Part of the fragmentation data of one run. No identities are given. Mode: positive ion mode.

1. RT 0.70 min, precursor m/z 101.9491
101.950 = 1000, 60.986 = 81, 64.014 = 45, 71.954 = 21, 58.064 = 19, 74.999 = 17, 72.936 = 13, 61.010 = 11, 75.974 = 11

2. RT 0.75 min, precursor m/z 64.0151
64.016 = 1000, 53.018 = 146, 53.520 = 12

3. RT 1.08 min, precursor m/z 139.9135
97.967 = 1000, 56.941 = 570, 101.950 = 173, 53.941 = 153, 100.933 = 131, 96.078 = 91, 111.011 = 89, 98.958 = 70, 102.017 = 35, 86.975 = 21

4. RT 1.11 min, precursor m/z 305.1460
139.913 = 1000, 90.976 = 522, 122.927 = 271, 207.052 = 233, 106.951 = 180, 179.051 = 130, 157.105 = 92, 59.047 = 84, 237.050 = 80

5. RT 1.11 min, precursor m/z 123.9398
123.941 = 1000, 84.959 = 292, 85.971 = 83

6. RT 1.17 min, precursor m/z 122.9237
122.923 = 1000, 84.960 = 968, 72.080 = 424, 103.000 = 389, 108.011 = 180, 79.055 = 121

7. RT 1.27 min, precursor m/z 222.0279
86.095 = 1000, 162.957 = 343, 93.067 = 333, 187.012 = 217, 134.030 = 176, 163.040 = 151, 104.109 = 125, 135.024 = 37

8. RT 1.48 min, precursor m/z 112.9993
94.990 = 1000, 112.999 = 687, 70.065 = 141, 95.992 = 38, 80.974 = 32, 71.930 = 23, 99.044 = 21

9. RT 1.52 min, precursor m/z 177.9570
177.959 = 1000, 136.930 = 578, 161.042 = 247, 152.900 = 224, 143.033 = 157, 132.010 = 108, 163.046 = 92, 91.052 = 72, 150.907 = 72, 118.922 = 65

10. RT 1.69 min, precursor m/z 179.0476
136.075 = 1000, 76.021 = 798, 123.044 = 472, 147.044 = 242, 165.055 = 210, 119.050 = 174, 116.016 = 139, 58.994 = 128, 91.053 = 125, 162.022 = 89

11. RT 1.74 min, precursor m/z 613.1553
308.091 = 1000, 179.047 = 613, 355.071 = 370, 231.044 = 322, 346.035 = 219, 112.051 = 205, 177.034 = 128, 409.080 = 126, 484.114 = 126, 309.092 = 113

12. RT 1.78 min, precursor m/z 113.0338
94.990 = 1000, 70.064 = 207, 80.972 = 131, 72.938 = 97, 71.928 = 95, 74.927 = 89, 75.002 = 83, 72.984 = 81, 96.993 = 81, 58.063 = 80

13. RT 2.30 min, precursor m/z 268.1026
268.103 = 1000, 137.046 = 670, 227.952 = 127, 136.063 = 89, 64.016 = 61, 138.046 = 35, 190.919 = 15, 229.958 = 15

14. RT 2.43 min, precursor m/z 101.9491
101.949 = 1000, 61.007 = 73, 77.037 = 65, 64.016 = 39, 75.972 = 26, 60.988 = 20, 84.045 = 18, 93.009 = 14, 75.000 = 7, 74.095 = 7

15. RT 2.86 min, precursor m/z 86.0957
60.986 = 1000, 68.992 = 815, 86.097 = 535, 55.957 = 486, 71.072 = 380, 70.065 = 310, 56.964 = 228, 81.936 = 200, 58.929 = 197, 63.022 = 165

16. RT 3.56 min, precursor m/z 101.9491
101.950 = 1000, 77.036 = 54, 61.009 = 43, 75.971 = 36, 75.001 = 31, 64.017 = 30, 60.986 = 25, 55.956 = 18, 73.931 = 16, 75.934 = 11

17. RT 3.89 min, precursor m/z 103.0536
103.054 = 1000, 77.038 = 587, 64.017 = 71, 78.042 = 49, 75.973 = 48, 77.968 = 25, 76.038 = 17, 56.052 = 17, 73.947 = 13, 73.955 = 13

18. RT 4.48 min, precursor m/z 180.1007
101.950 = 1000, 97.969 = 196, 180.100 = 120, 138.090 = 30, 56.942 = 24

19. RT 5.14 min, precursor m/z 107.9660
107.966 = 1000, 66.018 = 113, 82.989 = 38, 68.994 = 16

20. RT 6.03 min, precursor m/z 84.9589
84.959 = 1000, 55.956 = 122, 56.943 = 57, 57.071 = 33, 73.970 = 17, 60.084 = 11, 69.068 = 8, 57.936 = 8, 65.004 = 7

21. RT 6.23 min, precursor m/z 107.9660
107.966 = 1000, 70.028 = 30, 68.983 = 27, 83.083 = 25, 67.052 = 16, 66.017 = 13

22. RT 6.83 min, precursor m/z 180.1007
101.950 = 1000, 180.102 = 192, 97.969 = 168, 123.080 = 51, 138.090 = 44, 95.085 = 33, 120.081 = 30, 56.940 = 24, 95.973 = 22

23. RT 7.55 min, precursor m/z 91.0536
91.054 = 1000, 65.038 = 268, 60.985 = 35, 66.046 = 35, 67.027 = 22, 59.029 = 21, 74.999 = 13, 67.052 = 13, 52.018 = 11, 63.024 = 11

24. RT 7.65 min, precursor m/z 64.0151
62.008 = 1000, 55.755 = 91

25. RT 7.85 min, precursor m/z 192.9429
107.967 = 1000, 192.944 = 419, 165.091 = 28, 119.086 = 26, 110.061 = 24, 152.960 = 24

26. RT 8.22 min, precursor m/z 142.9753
101.949 = 1000, 71.952 = 119, 84.959 = 109, 88.041 = 97, 55.956 = 89, 109.061 = 87, 98.962 = 84, 72.984 = 70, 98.036 = 66, 83.067 = 66

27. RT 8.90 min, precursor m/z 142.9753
101.950 = 1000, 71.951 = 178, 72.986 = 176, 85.065 = 137, 59.940 = 115, 98.960 = 82, 97.103 = 61, 102.011 = 58, 126.966 = 55, 105.937 = 54

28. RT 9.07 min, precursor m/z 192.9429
107.967 = 1000, 192.945 = 335, 152.947 = 23

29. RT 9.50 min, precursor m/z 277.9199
277.921 = 1000, 107.967 = 527, 192.943 = 483, 115.076 = 103, 99.044 = 65, 243.121 = 42, 245.137 = 32, 244.127 = 31, 125.062 = 31, 122.099 = 30

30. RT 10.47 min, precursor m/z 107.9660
107.967 = 1000, 100.008 = 24, 80.054 = 20, 81.070 = 20, 79.046 = 17, 81.036 = 9

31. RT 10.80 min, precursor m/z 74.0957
74.096 = 1000, 51.023 = 83, 59.028 = 44, 58.065 = 36, 59.071 = 28, 60.077 = 28, 58.026 = 26

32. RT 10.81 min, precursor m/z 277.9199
277.920 = 1000, 107.966 = 593, 192.944 = 483, 143.068 = 61, 237.107 = 58, 97.063 = 41, 131.066 = 33, 57.032 = 32, 260.152 = 30, 243.123 = 29

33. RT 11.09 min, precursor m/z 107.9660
107.966 = 1000, 82.075 = 34, 81.069 = 8

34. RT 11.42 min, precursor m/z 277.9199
277.921 = 1000, 107.967 = 605, 192.943 = 403, 122.095 = 56, 243.120 = 52, 193.939 = 35, 115.073 = 34, 263.160 = 27, 111.080 = 26, 123.079 = 24

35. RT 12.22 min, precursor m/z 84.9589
84.959 = 1000, 69.068 = 91, 55.956 = 71, 70.024 = 42, 56.940 = 25, 72.957 = 24, 59.937 = 7, 60.956 = 7, 60.081 = 7, 56.964 = 7

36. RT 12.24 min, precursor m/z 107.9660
107.966 = 1000, 79.052 = 15, 55.052 = 11

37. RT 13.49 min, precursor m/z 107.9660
107.967 = 1000, 91.006 = 20, 83.088 = 8, 95.008 = 6, 82.070 = 6

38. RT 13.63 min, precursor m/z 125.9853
84.960 = 1000, 81.070 = 148, 85.971 = 125, 97.003 = 118, 55.933 = 112, 98.964 = 87, 58.943 = 59, 96.961 = 55, 109.062 = 54, 60.929 = 50

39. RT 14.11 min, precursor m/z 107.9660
107.967 = 1000, 69.070 = 44, 81.069 = 20, 55.052 = 11

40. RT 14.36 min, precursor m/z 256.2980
256.300 = 1000, 59.050 = 158, 121.098 = 143, 122.094 = 125, 139.108 = 123, 97.062 = 122, 58.063 = 102, 86.069 = 99, 86.097 = 99, 180.105 = 96

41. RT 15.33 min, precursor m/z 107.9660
107.967 = 1000, 79.050 = 36, 81.068 = 22, 83.083 = 18, 90.060 = 15

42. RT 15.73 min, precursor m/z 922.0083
922.020 = 1000, 224.099 = 486, 284.330 = 329, 115.072 = 310, 86.094 = 302, 176.133 = 272, 687.379 = 271, 743.047 = 265, 263.126 = 247, 840.518 = 230

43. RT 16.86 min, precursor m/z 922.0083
922.005 = 1000, 197.073 = 452, 535.252 = 358, 284.330 = 354, 769.310 = 351, 457.429 = 346, 912.068 = 336, 345.155 = 332, 401.257 = 324, 151.142 = 293

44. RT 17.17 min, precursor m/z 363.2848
363.287 = 1000, 57.070 = 179, 307.250 = 154, 90.976 = 149, 123.042 = 133, 125.059 = 130, 60.080 = 111, 109.100 = 104, 113.056 = 103, 209.073 = 94

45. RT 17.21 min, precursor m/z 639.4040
639.406 = 1000, 297.237 = 31, 633.986 = 31, 586.496 = 30, 621.609 = 29, 624.542 = 26, 623.369 = 24, 141.106 = 23, 604.501 = 20, 69.070 = 19

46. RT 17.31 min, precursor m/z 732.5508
732.555 = 1000, 184.073 = 28, 122.100 = 8, 98.983 = 6

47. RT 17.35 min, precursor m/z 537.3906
537.393 = 1000, 122.097 = 25, 215.121 = 17, 505.309 = 15, 519.131 = 15, 530.895 = 14, 521.364 = 14, 86.097 = 13, 121.045 = 12, 96.088 = 12

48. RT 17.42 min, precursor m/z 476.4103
476.409 = 1000, 161.061 = 96, 122.092 = 91, 69.070 = 85, 173.098 = 78, 420.345 = 75, 133.032 = 64, 143.051 = 60, 83.086 = 57, 78.984 = 55

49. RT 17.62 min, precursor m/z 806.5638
806.568 = 1000, 184.072 = 40, 86.097 = 18, 770.826 = 9, 459.291 = 8, 747.498 = 7, 791.702 = 7, 347.205 = 5

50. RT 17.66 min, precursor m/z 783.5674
783.570 = 1000, 184.073 = 70, 122.096 = 69, 139.111 = 14, 772.068 = 11, 123.100 = 10, 184.813 = 7, 185.073 = 7, 438.213 = 6, 221.079 = 6

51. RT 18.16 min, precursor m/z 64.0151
64.016 = 1000, 56.964 = 17, 53.016 = 8

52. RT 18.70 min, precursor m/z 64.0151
64.016 = 1000, 53.019 = 327, 53.519 = 30

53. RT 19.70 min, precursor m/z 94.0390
94.040 = 1000, 68.982 = 113, 69.068 = 56, 78.984 = 29, 55.052 = 22, 68.049 = 13

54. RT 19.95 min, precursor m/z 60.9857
56.965 = 1000

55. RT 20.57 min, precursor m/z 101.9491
101.949 = 1000, 75.972 = 66, 74.999 = 40, 83.950 = 27, 60.985 = 27, 64.016 = 21, 71.948 = 18, 61.041 = 13, 73.946 = 8

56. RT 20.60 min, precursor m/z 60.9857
56.964 = 1000

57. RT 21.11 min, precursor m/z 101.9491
101.950 = 1000, 75.972 = 123, 60.987 = 49, 71.951 = 43, 55.958 = 29, 62.980 = 26, 64.015 = 18, 84.042 = 17, 68.981 = 17, 70.935 = 17

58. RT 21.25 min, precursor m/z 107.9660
107.966 = 1000, 66.018 = 105, 93.010 = 101, 81.937 = 99, 80.945 = 88, 68.980 = 72, 102.013 = 67, 78.997 = 50, 80.992 = 45, 95.060 = 23

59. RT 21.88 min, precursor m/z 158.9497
142.977 = 1000, 116.978 = 461, 112.955 = 307, 127.885 = 283, 96.960 = 280, 128.947 = 274, 101.061 = 205, 128.990 = 191, 101.950 = 172, 98.957 = 166

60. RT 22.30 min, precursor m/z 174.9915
174.992 = 1000, 158.002 = 148, 130.965 = 118, 133.967 = 112, 84.959 = 63, 133.926 = 57, 118.084 = 51, 134.925 = 32, 60.043 = 32, 156.975 = 26

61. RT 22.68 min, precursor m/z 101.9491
101.950 = 1000, 75.973 = 89, 77.038 = 39, 64.015 = 36, 60.986 = 34, 58.063 = 34, 71.953 = 20, 73.932 = 19, 74.926 = 14, 55.956 = 11

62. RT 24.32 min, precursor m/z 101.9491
101.950 = 1000, 75.973 = 66, 60.983 = 65, 82.022 = 35, 64.014 = 35, 75.004 = 34, 71.954 = 22, 84.963 = 15, 77.038 = 14, 61.007 = 14

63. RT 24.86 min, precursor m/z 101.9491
101.950 = 1000, 60.986 = 92, 61.005 = 66, 71.951 = 31, 75.974 = 31, 64.014 = 22, 72.987 = 17, 55.959 = 10, 74.929 = 9

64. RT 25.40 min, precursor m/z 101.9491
101.950 = 1000, 75.975 = 70, 60.986 = 65, 61.008 = 39, 75.934 = 36, 71.951 = 27, 64.015 = 25, 72.934 = 13, 72.984 = 12, 75.002 = 10

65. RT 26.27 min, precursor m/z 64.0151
64.016 = 1000, 53.018 = 336, 53.519 = 72

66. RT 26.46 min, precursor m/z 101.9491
101.950 = 1000, 71.950 = 74, 64.016 = 48, 74.927 = 47, 84.978 = 44, 61.008 = 27, 84.956 = 21, 77.035 = 17, 75.974 = 15, 60.988 = 14

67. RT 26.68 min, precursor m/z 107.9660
107.966 = 1000, 66.018 = 171, 69.992 = 94, 81.936 = 77, 68.981 = 54, 70.943 = 54, 80.940 = 49, 82.012 = 31, 93.016 = 30, 79.052 = 20

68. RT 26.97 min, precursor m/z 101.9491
101.949 = 1000, 75.974 = 87, 71.948 = 29, 60.986 = 26, 61.006 = 19, 72.987 = 15, 74.926 = 11, 64.016 = 9, 82.022 = 8

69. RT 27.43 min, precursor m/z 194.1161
135.045 = 1000, 194.117 = 479, 58.065 = 360, 82.011 = 86, 110.009 = 78, 59.071 = 78, 92.962 = 71, 152.895 = 51, 109.075 = 49, 150.003 = 46

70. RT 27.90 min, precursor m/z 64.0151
64.016 = 1000, 53.018 = 157, 54.015 = 9

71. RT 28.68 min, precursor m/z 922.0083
922.003 = 1000, 350.965 = 123, 677.955 = 119, 790.003 = 51

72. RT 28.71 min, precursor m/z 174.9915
174.993 = 1000, 158.002 = 323, 130.965 = 148, 142.975 = 63, 128.971 = 55, 84.962 = 40, 133.963 = 39, 109.963 = 38, 102.055 = 32, 136.931 = 30

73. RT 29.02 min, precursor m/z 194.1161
135.043 = 1000, 194.117 = 607, 58.065 = 441, 110.960 = 95, 136.046 = 77, 138.967 = 71, 113.940 = 68, 92.966 = 64, 107.048 = 62, 135.913 = 48

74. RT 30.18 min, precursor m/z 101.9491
101.950 = 1000, 75.973 = 83, 61.006 = 77, 64.014 = 32, 72.933 = 27, 74.932 = 25, 60.986 = 24, 72.962 = 19, 71.951 = 15, 75.935 = 15

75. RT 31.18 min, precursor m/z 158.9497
142.975 = 1000, 158.948 = 991, 112.956 = 445, 116.977 = 432, 128.951 = 278, 96.962 = 219, 106.987 = 137, 114.957 = 119, 72.936 = 107, 144.026 = 101

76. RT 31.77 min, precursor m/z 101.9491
101.950 = 1000, 75.975 = 67, 61.005 = 46, 60.984 = 42, 77.038 = 29, 72.988 = 28, 75.098 = 24, 64.016 = 8, 55.956 = 6, 71.951 = 6

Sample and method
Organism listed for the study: Homo sapiens
MS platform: 6545 Q-TOF LC/MS
Data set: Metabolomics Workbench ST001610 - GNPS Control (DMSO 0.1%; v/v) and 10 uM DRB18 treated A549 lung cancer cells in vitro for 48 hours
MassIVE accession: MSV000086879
